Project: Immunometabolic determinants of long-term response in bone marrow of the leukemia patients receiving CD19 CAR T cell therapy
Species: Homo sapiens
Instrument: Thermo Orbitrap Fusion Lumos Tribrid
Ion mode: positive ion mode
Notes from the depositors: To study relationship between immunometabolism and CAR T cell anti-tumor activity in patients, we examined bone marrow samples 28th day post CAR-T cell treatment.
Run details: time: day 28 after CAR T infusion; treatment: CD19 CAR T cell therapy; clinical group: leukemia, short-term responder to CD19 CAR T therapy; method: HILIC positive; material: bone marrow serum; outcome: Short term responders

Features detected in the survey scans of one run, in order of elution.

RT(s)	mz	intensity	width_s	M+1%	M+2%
59	382.2796	1.3e6	4	-	-
59	381.1362	1.1e6	3	-	-
59	135.0440	6.9e5	2	-	-
59	335.2792	6.0e5	3	-	-
59	424.3636	5.9e5	2	-	-
59	111.1169	3.1e5	2	-	-
59	337.2583	1.2e6	2	-	-
59	336.3264	9.0e5	5	-	-
59	600.4322	7.3e5	3	-	-
59	421.3679	5.6e5	3	-	-
60	110.0600	2.1e6	7	-	-
60	407.3886	2.0e6	2	-	-
60	542.3900	1.6e6	3	-	-
60	115.0542	1.3e6	3	-	-
60	89.0597	1.3e6	5	-	-
60	659.4812	1.2e6	4	-	-
60	81.0447	6.2e5	59	-	-
60	315.1341	2.0e6	3	-	-
60	302.1388	1.8e6	2	-	-
61	179.1431	1.7e6	2	-	-
61	535.3830	1.4e6	2	-	-
61	135.1170	1.4e6	3	-	-
61	703.5071	1.3e6	2	-	-
61	586.4144	9.2e5	2	-	-
61	295.2270	2.1e6	3	-	-
61	105.0699	1.9e6	2	-	-
61	109.1012	1.9e6	7	-	-
61	426.3072	1.7e6	3	-	-
61	223.1694	1.5e6	2	-	-
61	107.0855	1.1e6	3	-	-
61	147.1169	8.2e5	4	-	-
62	207.1744	1.9e6	2	-	-
62	80.0495	1.7e6	3	-	-
62	389.3412	1.4e6	2	-	-
62	79.0416	8.6e5	3	-	-
68	781.5575	2.0e6	3	-	-
68	788.6106	1.8e6	5	-	-
68	733.5565	1.7e6	6	-	-
68	426.3577	1.4e6	5	-	-
68	235.1354	1.4e6	6	-	-
68	729.5892	9.6e5	3	-	-
69	80.1310	5.8e5	30	-	-
69	386.2749	1.8e6	5	-	-
69	400.3415	1.1e6	4	-	-
70	704.5785	2.2e6	6	-	-
70	702.5626	2.1e6	6	-	-
70	568.3394	1.9e6	3	-	-
70	342.2487	1.6e6	5	-	-
70	143.0615	1.4e6	3	-	-
70	676.5454	1.0e6	3	-	-
71	328.2331	1.9e6	4	-	-
71	510.3547	1.7e6	3	-	-
71	372.2588	1.5e6	5	-	-
71	416.2856	1.1e6	3	-	-
71	311.2062	9.8e5	3	-	-
71	378.1113	7.3e5	5	-	-
71	254.0093	7.0e5	5	-	-
72	109.0522	6.9e5	5	-	-
72	327.1009	9.5e5	7	-	-
72	126.0951	7.8e5	8	-	-
72	447.1333	6.0e5	7	-	-
73	83.0603	2.2e6	23	-	-
73	125.1073	1.9e6	9	-	-
73	316.2119	1.9e6	6	-	-
73	240.1805	4.9e5	6	-	-
73	128.0960	3.0e5	5	-	-
73	188.0820	4.9e5	11	-	-
74	156.1383	2.7e5	9	-	-
75	544.1164	7.0e5	8	-	-
75	400.2906	9.7e5	4	-	-
75	108.0443	9.0e5	5	-	-
75	477.1437	5.1e5	2	-	-
75	502.3577	4.3e5	4	-	-
75	380.0989	4.1e5	5	-	-
75	321.0198	4.1e5	3	-	-
75	172.1331	3.2e5	5	-	-
75	646.4552	3.0e5	4	-	-
76	298.0857	1.5e6	5	-	-
76	139.1229	6.9e5	7	-	-
76	281.1957	7.4e5	3	-	-
76	160.0869	4.1e5	7	-	-
76	378.1701	4.0e5	3	-	-
76	697.4887	3.9e5	5	-	-
76	308.2793	3.4e5	8	-	-
77	566.4005	4.9e5	5	-	-
77	757.5562	4.0e5	8	-	-
77	156.0682	3.5e5	6	-	-
77	96.0808	2.6e5	3	-	-
77	581.2391	1.6e6	3	58	-
77	595.4221	4.8e5	5	-	-
77	315.1342	3.7e5	19	-	-
77	546.3814	3.7e5	4	-	-
77	427.1671	3.4e5	6	-	-
78	74.0964	1.6e6	9	-	-
78	444.3164	7.9e5	5	-	-
78	301.1183	4.4e5	5	-	-
78	663.4534	3.9e5	5	-	-
78	719.5035	3.9e5	3	-	-
78	172.1098	2.6e5	4	-	-
79	342.2486	1.2e6	5	-	-
79	153.1275	3.9e5	3	-	-
79	335.2795	3.5e5	19	-	-
79	352.3060	3.1e5	18	-	-
79	253.2526	1.2e6	6	-	-
79	325.2221	7.0e5	5	-	-
79	109.1011	6.5e5	9	-	-
79	465.0288	6.3e5	6	-	-
79	592.4933	4.8e5	4	-	-
79	163.1480	4.5e5	13	-	-
79	107.0855	3.4e5	12	-	-
79	346.2224	3.3e5	3	-	-
79	639.4468	3.0e5	5	-	-
80	81.0699	9.2e5	9	-	-
80	557.4560	8.6e5	6	-	-
80	596.4965	8.5e5	5	-	-
80	495.4038	8.4e5	7	-	-
80	198.0212	6.6e5	5	-	-
80	105.0698	4.7e5	10	-	-
80	74.0170	3.7e5	2	-	-
80	318.0520	1.5e6	3	-	-
80	591.1325	1.5e6	2	-	-
80	612.5191	1.2e6	5	48	-
80	317.2687	1.2e6	5	-	-
80	597.5081	1.1e6	3	-	-
80	561.4866	9.0e5	3	-	-
80	245.2264	8.2e5	7	-	-
80	395.9951	6.5e5	3	-	-
80	547.4356	5.0e5	3	-	-
80	123.1168	3.6e5	5	-	-
80	74.0181	3.5e5	2	-	-
80	313.2739	3.2e5	3	-	-
80	121.1012	2.8e5	9	-	-
80	93.0573	2.6e5	5	-	-
80	190.0976	2.4e5	4	-	-
81	575.4665	1.9e6	6	43	-
81	433.3677	1.8e6	3	-	-
81	126.0588	1.7e6	4	-	-
81	559.4717	1.4e6	5	45	-
81	91.0542	1.3e6	8	-	-
81	435.3467	1.2e6	4	33	-
81	415.3570	1.1e6	3	-	-
81	614.5342	1.1e6	5	35	-
81	449.3625	9.5e5	4	28	-
81	488.3425	9.0e5	5	-	-
81	348.1063	8.8e5	3	-	-
81	493.3884	7.2e5	6	42	-
81	143.0615	7.1e5	5	-	-
81	431.3517	7.0e5	6	-	-
81	315.2528	5.3e5	3	-	-
81	389.3412	5.2e5	8	-	-
81	661.1791	4.1e5	2	-	-
81	484.3996	3.8e5	2	-	-
81	171.1378	1.8e5	6	-	-
81	595.4929	1.9e6	5	-	-
81	297.2425	1.7e6	6	17	-
81	467.3726	1.7e6	4	-	-
81	277.2162	1.6e6	6	24	-
81	118.0651	1.3e6	11	-	-
81	405.3727	1.2e6	6	-	-
81	447.3468	1.2e6	7	39	-
81	579.4968	1.1e6	6	45	-
81	95.0855	1.0e6	7	-	-
81	207.1744	9.8e5	5	-	-
81	491.3726	8.7e5	5	-	-
81	168.1018	7.7e5	6	-	-
81	421.3314	7.3e5	5	-	-
81	225.1849	6.2e5	4	-	-
81	189.1639	5.3e5	5	-	-
81	150.0914	4.8e5	10	-	-
81	261.2212	4.6e5	6	-	-
81	451.3784	4.4e5	6	-	-
81	439.3417	4.0e5	4	-	-
81	127.0353	4.0e5	4	-	-
81	401.3417	3.9e5	4	-	-
81	195.1377	3.6e5	6	-	-
81	106.0651	3.5e5	6	-	-
81	291.2318	3.3e5	3	-	-
81	297.1908	3.2e5	3	-	-
81	243.1826	3.2e5	4	-	-
81	377.3413	2.8e5	3	-	-
81	149.1325	2.5e5	8	-	-
81	167.1068	2.2e5	6	-	-
82	386.2748	1.7e6	4	-	-
82	465.3570	1.4e6	4	25	-
82	267.1802	1.3e6	5	-	-
82	593.4769	1.3e6	4	31	-
82	403.3570	1.1e6	6	31	-
82	180.0478	9.5e5	4	-	-
82	223.1694	8.4e5	8	-	-
82	610.5034	7.9e5	5	-	-
82	328.1103	5.4e5	5	-	-
82	179.1430	4.8e5	8	-	-
82	284.2068	4.3e5	4	-	-
82	489.3572	3.9e5	5	-	-
82	573.4509	3.9e5	5	-	-
82	591.4603	3.4e5	4	-	-
82	473.3623	3.4e5	6	-	-
82	191.0702	2.5e5	3	-	-
82	438.3788	2.4e5	3	-	-
82	416.2650	2.2e5	6	-	-
